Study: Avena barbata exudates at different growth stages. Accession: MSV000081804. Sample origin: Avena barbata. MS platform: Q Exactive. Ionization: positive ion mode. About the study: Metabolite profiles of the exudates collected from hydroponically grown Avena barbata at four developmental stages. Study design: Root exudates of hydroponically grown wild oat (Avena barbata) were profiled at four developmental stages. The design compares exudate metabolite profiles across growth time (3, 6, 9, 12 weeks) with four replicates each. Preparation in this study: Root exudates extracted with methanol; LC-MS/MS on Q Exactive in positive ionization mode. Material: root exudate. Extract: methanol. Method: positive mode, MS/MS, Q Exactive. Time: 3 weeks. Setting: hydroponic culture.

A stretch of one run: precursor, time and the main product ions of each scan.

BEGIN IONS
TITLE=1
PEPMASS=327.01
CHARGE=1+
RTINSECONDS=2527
98.985 100
174.993 56
251.001 22
END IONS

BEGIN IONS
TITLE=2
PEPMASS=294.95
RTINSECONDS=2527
50.038 5
59.050 6
86.906 6
99.137 5
101.061 9
157.050 30
184.020 31
203.091 9
240.084 40
250.988 41
269.036 25
294.952 100
END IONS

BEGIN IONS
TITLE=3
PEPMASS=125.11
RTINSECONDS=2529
69.046 2
111.021 30
125.108 100
END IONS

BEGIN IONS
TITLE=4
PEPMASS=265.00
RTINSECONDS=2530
223.978 49
241.988 100
256.004 33
END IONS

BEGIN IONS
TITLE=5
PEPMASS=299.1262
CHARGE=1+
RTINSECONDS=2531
57.071 6
130.939 44
153.014 9
187.002 100
243.065 17
END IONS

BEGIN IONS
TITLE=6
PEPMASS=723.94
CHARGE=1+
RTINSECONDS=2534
446.947 3
464.959 55
465.952 7
473.959 100
696.932 22
END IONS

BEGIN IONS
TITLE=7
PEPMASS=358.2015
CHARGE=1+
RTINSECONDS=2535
135.082 4
161.097 12
191.107 100
192.111 6
358.203 46
END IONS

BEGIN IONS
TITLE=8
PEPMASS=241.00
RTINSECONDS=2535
104.133 4
105.035 4
196.968 3
213.993 100
223.977 45
232.004 66
END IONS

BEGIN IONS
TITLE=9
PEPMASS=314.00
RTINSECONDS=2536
91.055 100
92.058 10
149.024 52
150.027 7
205.087 6
272.971 44
END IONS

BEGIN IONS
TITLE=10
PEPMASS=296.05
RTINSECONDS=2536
74.914 4
88.077 21
109.126 4
110.076 4
184.020 100
212.858 4
226.088 4
240.083 56
250.989 52
269.036 32
END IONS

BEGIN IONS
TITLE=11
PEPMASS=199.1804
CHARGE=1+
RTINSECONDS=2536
69.071 9
74.097 100
100.076 34
111.117 14
175.986 5
182.155 5
199.181 91
END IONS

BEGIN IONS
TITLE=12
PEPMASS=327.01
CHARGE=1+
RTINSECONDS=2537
98.985 100
174.993 56
251.001 24
END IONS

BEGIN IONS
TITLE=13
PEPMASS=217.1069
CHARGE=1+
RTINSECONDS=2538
89.061 9
101.060 3
111.045 30
129.055 16
130.033 7
155.071 34
173.082 60
174.085 2
199.097 10
201.112 3
217.107 100
END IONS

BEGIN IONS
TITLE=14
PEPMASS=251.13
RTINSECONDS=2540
223.978 91
241.988 100
END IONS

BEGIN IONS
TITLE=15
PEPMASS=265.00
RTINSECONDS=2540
223.977 46
241.988 100
256.004 31
END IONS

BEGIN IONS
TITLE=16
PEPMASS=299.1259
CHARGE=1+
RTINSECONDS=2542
130.939 29
153.014 8
187.002 100
243.065 16
END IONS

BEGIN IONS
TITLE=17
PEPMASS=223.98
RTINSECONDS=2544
149.024 100
150.027 9
177.056 42
196.966 10
223.978 29
END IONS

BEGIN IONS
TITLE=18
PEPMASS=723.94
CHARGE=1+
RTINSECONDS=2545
464.959 60
465.954 9
473.959 100
687.921 4
696.929 27
END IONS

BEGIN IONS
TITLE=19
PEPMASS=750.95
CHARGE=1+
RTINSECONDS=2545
75.897 4
77.059 4
212.862 5
250.989 25
431.038 4
464.958 22
473.960 100
696.920 8
END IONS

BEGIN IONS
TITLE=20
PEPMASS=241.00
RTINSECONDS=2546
50.000 3
89.929 3
133.087 3
213.993 100
214.014 5
223.978 73
232.004 67
END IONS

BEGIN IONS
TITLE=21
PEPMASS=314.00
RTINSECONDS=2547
91.055 100
92.058 11
149.024 55
150.027 5
205.087 4
272.971 42
END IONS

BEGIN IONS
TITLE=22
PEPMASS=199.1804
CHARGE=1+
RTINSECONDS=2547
69.071 7
74.097 100
83.086 5
100.076 33
111.117 14
182.155 6
199.181 92
END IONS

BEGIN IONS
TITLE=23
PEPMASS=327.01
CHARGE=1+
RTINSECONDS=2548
98.985 100
174.993 56
251.001 20
END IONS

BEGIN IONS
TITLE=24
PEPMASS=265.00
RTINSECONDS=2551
223.978 51
241.988 100
256.004 34
END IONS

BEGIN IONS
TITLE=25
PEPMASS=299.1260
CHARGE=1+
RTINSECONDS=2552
57.071 3
130.939 46
153.014 11
187.002 100
243.065 17
END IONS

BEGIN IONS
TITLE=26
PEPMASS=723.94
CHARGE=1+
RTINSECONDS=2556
446.946 4
464.959 54
465.951 9
473.959 100
696.928 23
END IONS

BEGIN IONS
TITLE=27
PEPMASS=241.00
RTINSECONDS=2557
195.123 5
196.967 3
209.060 4
213.993 100
223.978 47
232.004 64
END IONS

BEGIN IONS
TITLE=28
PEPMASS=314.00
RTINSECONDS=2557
91.055 100
92.058 11
149.024 58
150.027 8
205.087 5
272.970 38
END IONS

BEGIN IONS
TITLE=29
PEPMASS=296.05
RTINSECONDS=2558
59.050 7
70.971 4
79.114 5
88.077 21
184.020 100
240.083 57
248.809 5
250.988 55
269.035 29
END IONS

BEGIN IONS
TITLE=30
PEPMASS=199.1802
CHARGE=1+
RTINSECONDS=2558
69.071 10
74.097 100
100.076 33
111.118 13
182.155 6
199.181 90
END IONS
